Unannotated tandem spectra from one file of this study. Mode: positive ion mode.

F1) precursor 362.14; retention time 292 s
>50%: m/z 272.2714 343.2450 344.2376
15-50%: m/z 129.1235 147.0516 175.0828 214.2134 215.2362 230.1536 242.2300 246.2895 281.2493 326.2833 345.3674 352.1987 353.1062 353.9302 355.9186

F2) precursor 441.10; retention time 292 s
>50%: m/z 422.2433 423.2303 431.1248 432.0283
15-50%: m/z 229.1593 230.1779 270.2199 309.2733 312.2510 326.3791 327.2909 328.3006 351.1398 381.2049 396.3569 424.2475 425.3170 432.9888

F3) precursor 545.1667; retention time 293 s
>50%: m/z 526.5063 527.3947 535.5769
15-50%: m/z 398.3037 413.3268 416.2987 417.2278 430.2887 431.2337 432.2670 455.3281 501.6075 509.4479 525.7750 528.2747 532.5590 534.6998 536.5875

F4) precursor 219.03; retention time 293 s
>50%: m/z 201.2137
15-50%: m/z 148.0717 173.2060 175.1235 200.1570
4-15%: m/z 86.0796 132.1440 182.1258 202.1159 209.0128 209.8764 213.2569
<4%: m/z 74.1072 176.1406 177.2039 184.1525 190.0000

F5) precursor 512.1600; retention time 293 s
>50%: m/z 493.3125 494.3198 502.1910 503.1860
15-50%: m/z 349.3394 365.2202 383.2704 384.2574 392.1598 396.2724 397.3883 398.2405 399.2678 467.4516 489.9883 495.3751 499.8761 504.0383

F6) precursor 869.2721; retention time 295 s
>50%: m/z 527.2901 706.1683 808.2687 850.2913
15-50%: m/z 807.6106 809.2450 824.4545 825.4912 832.5463 849.4086 851.3524 852.4457 853.3641
4-15%: m/z 705.1309 737.6761 745.6520 752.5371 859.1073

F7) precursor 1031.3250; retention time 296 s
>50%: m/z 868.3054 970.3263 971.3525
15-50%: m/z 527.3438 706.2355 869.3807 972.3378 1012.3793 1013.4670
4-15%: m/z 705.2742 707.3364 850.2200 851.2703 858.1063 867.3148 870.3557 986.4854 1014.4659

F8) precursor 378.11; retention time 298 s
>50%: m/z 359.1985 360.2232 368.3532 369.4512
15-50%: m/z 216.1029 230.1838 243.0430 246.1885 345.1721 361.1562
4-15%: m/z 129.0189 212.2432 258.2858 315.0143 334.3124 341.0795 346.1378 371.0469

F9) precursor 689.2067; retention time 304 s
>50%: m/z 509.2047 510.2668 527.2075 528.2527 630.2741
15-50%: m/z 347.1354 348.1288 365.1790 366.2021 511.2266 529.2198 629.2455 631.1947 671.4863 672.3760 673.3078
4-15%: m/z 570.2745 674.3510

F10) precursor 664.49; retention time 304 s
>50%: m/z 527.1606 645.3544 646.3419 654.1642
15-50%: m/z 532.2559 534.1628 535.1442 543.2675 548.1545 549.2560 550.2805 602.8051 619.3141 627.4760 647.4086 655.0911
4-15%: m/z 514.5094 633.1993

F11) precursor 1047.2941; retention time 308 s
>50%: m/z 543.4115 1028.5182 1029.4172
15-50%: m/z 542.2903 753.4337 786.3602 794.8763 817.5044 851.2471 885.6633 916.4827 949.4655 956.2354 1003.6487 1011.3540 1015.6637 1030.5618 1032.6571

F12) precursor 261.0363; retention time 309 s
>50%: m/z 116.0349 244.1506 245.1054
15-50%: m/z 118.1526 120.1496 129.1495 166.1921 203.1190 217.2054 246.1839
4-15%: m/z 86.0427 146.1752 173.1563 199.2223 205.1349 227.1345 247.1168 256.7511

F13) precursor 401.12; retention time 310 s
>50%: m/z 288.2511 382.2795 383.2620 384.2492
15-50%: m/z 178.0271 215.1984 229.2002 230.2836 245.1932 250.1627 251.2272 253.1971 270.2906 286.2682 311.2420 344.1838 365.1527 390.7265

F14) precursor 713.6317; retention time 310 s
>50%: m/z 671.3877 696.4501 697.4208 698.3976
15-50%: m/z 429.2326 527.3022 558.2786 568.3696 569.5288 586.3785 599.3683 600.3522 601.4486 670.4077 672.3793 699.5447 705.1533 706.0471

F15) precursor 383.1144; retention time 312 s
>50%: m/z 203.1865 364.2164 365.2234 373.0487 374.1152
15-50%: m/z 156.2001 213.2421 237.2093 251.1249 269.2362 270.3006 272.0940 294.2100 308.2544 337.2947 345.9500 366.2005 375.0303

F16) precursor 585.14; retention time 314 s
>50%: m/z 566.4037 567.3530
15-50%: m/z 242.1253 453.4082 456.2955 469.4585 470.3322 471.3938 472.2666 527.3081 540.3635 541.4640 549.2819 568.3638 575.1030 575.8331 576.4744
4-15%: m/z 454.2897

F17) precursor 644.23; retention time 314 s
>50%: m/z 625.3499 626.3874 627.4053 634.5833
15-50%: m/z 281.2168 367.1797 385.2769 453.2702 471.2819 512.4414 515.3042 531.2516 539.3191 557.2852 599.3271 628.5626 633.8702 635.5404

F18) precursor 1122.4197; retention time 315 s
>50%: m/z 1077.3491 1103.4275 1104.4977
15-50%: m/z 635.0980 752.7998 797.3672 798.2623 850.9874 876.5576 880.5920 975.3782 1038.9939 1046.9362 1078.4263 1091.9332 1102.5795 1106.5865 1112.4114

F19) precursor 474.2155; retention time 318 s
>50%: m/z 455.2293 456.3026
15-50%: m/z 246.2154 343.2697 360.2725 361.2366 438.2879 457.3307 464.2312 465.0900
4-15%: m/z 229.2173 247.2328 262.1803 263.2560 327.3266 345.3538 429.4535 439.3602

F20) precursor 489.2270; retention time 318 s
>50%: m/z 470.3009 471.2888
15-50%: m/z 260.2653 261.1505 276.1950 326.3428 357.3307 374.3726 375.3417 376.2920 472.2867 478.7318 480.3266 481.1009
4-15%: m/z 229.1720 341.2492 358.2258 360.2545

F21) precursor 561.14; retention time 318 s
>50%: m/z 542.3748 543.3864
15-50%: m/z 414.3254 432.4051 516.1606 525.3573 544.3412 551.1344
4-15%: m/z 413.3390 429.3547 431.2380 441.2818 445.3607 471.1985 489.4149 517.2260 524.4106 552.0444

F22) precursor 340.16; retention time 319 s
>50%: m/z 322.3006
15-50%: m/z 304.3560 321.3593 323.2647
4-15%: m/z 156.0936 160.1835 166.1887 208.2223 226.1463 227.2024 269.1948 279.2437 282.0731 283.0191 295.2300 296.2676 324.3388 328.8395

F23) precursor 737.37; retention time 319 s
>50%: m/z 718.3469 719.3352
15-50%: m/z 376.3099 574.2843 607.4409 608.3563 609.5568 621.2415 622.4993 692.3722 693.6275 694.4858 701.5195 706.2625 720.3530 727.3510 728.1808
4-15%: m/z 562.3688

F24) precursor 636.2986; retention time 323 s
>50%: m/z 591.1180 617.3756 618.2932 619.3416 626.1338
15-50%: m/z 506.4032 507.5629 517.4182 520.1283 521.3616 522.3573 545.4679 575.3385 592.1875 593.2925 605.4142 606.3644 626.9496

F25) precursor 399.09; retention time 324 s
>50%: m/z 250.0953 381.1691
15-50%: m/z 176.1108 229.1769 265.1186 267.0997 286.2334 298.1760 380.1722 382.3141 389.1113 390.0398 390.9449
4-15%: m/z 215.2702 251.1801 268.2357 339.1582 354.3422

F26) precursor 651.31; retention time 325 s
>50%: m/z 632.2961 633.3276 634.3008
15-50%: m/z 504.4388 509.5378 521.3154 522.3095 535.4108 536.3694 537.3430 561.2695 586.1528 592.2021 605.8148 607.4619 615.3406 641.2164 642.1364

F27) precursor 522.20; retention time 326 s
>50%: m/z 503.3330 504.4104 513.0880
15-50%: m/z 393.2633 407.3105 505.5009 512.1586
4-15%: m/z 276.2255 294.2089 356.3021 375.3111 391.3315 406.1777 409.2406 478.1526 485.4791 486.4260 514.1271

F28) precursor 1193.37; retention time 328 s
>50%: m/z 1132.3331
15-50%: m/z 868.2548 1030.3219 1031.3562 1133.2782 1134.2614 1174.2844
4-15%: m/z 689.4011 850.3695 867.3147 869.3357 1012.3691 1013.3645 1029.3451 1032.3877 1073.2366 1131.4924 1175.3582

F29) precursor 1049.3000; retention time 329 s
>50%: m/z 1030.4520 1031.4712 1032.3684
15-50%: m/z 543.3005 544.2711 661.4453 904.7988 918.5388 933.7433 942.3822 977.3556 986.4979 987.4510 1004.5139 1005.4984 1013.4659 1033.3547
4-15%: m/z 937.5750

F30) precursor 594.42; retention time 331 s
>50%: m/z 575.3545 576.3762 584.5981
15-50%: m/z 431.3329 463.1901 465.4383 478.3546 480.4369 549.2580 558.4229 563.2845 577.3440
4-15%: m/z 446.3140 464.2642 533.4313 551.1666 578.4803 585.7875

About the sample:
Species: Bacillus
Acquired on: LTQ FT
Method: nanoDESI LTQ FT
Material: bacterial colony
Study: MS/MS networking guided analysis of molecule and gene cluster families - Figure 1
Accession: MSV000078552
